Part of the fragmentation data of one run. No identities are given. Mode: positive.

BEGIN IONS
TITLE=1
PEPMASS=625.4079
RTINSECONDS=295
625.4096 999
105.0693 151
565.2435 41
623.3852 35
607.4067 19
239.2354 18
607.3841 8
565.2278 7
565.3204 7
END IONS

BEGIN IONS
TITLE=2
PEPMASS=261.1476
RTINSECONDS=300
98.9750 999
159.0323 482
99.9778 347
141.0091 314
220.0542 262
160.0357 250
158.9953 241
201.0597 167
140.0001 139
219.0233 44
END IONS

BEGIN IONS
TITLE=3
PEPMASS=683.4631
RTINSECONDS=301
683.4639 999
623.3206 191
500.4543 78
624.4274 71
59.0636 62
567.2551 55
623.4215 43
454.1203 37
500.4350 19
624.4465 14
184.0729 12
END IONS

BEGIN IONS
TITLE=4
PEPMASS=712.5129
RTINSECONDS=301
184.0718 999
88.1122 910
529.4563 405
146.9780 321
653.4569 225
END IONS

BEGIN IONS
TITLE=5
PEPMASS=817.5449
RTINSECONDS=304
817.5464 999
688.3948 318
219.1731 223
632.3324 154
744.4572 126
576.2673 115
526.2892 100
163.1112 88
470.2318 84
800.5242 59
582.3534 51
179.1067 36
364.1874 31
670.3861 17
184.0720 15
475.2607 14
END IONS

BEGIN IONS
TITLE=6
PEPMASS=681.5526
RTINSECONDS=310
681.5503 999
622.4777 312
498.4849 174
468.4748 20
474.4669 19
492.4765 15
END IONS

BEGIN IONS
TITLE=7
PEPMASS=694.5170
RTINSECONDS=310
694.5167 999
492.4761 106
474.4649 88
664.9791 79
665.4826 42
654.4154 40
448.7838 30
493.4779 25
475.4702 17
280.2624 17
655.4188 15
252.2317 14
579.5406 11
628.3989 10
346.0099 9
418.1971 8
692.2750 7
236.2381 7
692.3689 7
669.4799 6
264.2696 6
86.0965 6
419.7621 5
184.0731 5
END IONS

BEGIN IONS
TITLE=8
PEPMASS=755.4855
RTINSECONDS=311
755.4835 999
697.5242 809
638.4501 373
514.4565 147
184.0725 112
END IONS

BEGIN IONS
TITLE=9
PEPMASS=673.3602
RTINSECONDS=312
184.0725 999
655.5226 424
560.0641 131
END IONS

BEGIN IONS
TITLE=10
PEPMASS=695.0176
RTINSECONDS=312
695.0181 999
665.4800 90
492.4747 79
474.4666 63
475.4689 51
493.4814 32
665.9850 27
654.4171 26
636.4341 19
448.7830 17
655.4200 11
346.0110 11
449.2787 9
692.7682 9
476.4676 8
580.5345 8
86.0980 7
280.2607 7
579.5410 7
624.4037 6
494.4886 6
281.2629 5
END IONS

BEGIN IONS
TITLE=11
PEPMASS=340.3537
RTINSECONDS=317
340.3573 999
256.2612 20
60.0855 15
323.1919 11
57.0730 10
152.0611 9
102.0906 9
258.9522 7
135.1197 7
130.1226 7
END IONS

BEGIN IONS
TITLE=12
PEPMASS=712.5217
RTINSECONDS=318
184.0728 999
664.4690 295
701.5607 209
701.4918 185
540.4764 151
665.4678 147
702.5646 111
541.4747 104
700.4908 84
124.9997 66
518.4921 60
641.4167 56
700.4646 46
683.5339 46
500.4797 46
518.4196 43
END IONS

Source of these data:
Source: Homo sapiens
Preparation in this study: Serum lipid extraction.
Clinical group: benign multiple sclerosis
Material: serum
Method: LC-QTOF positive mode
Title: Metabolomics Workbench ST000688 - GNPS - Biomarkers for different types of Multiple Scelerosis (MS) (BMS vs SPMS lipidomics)
Repository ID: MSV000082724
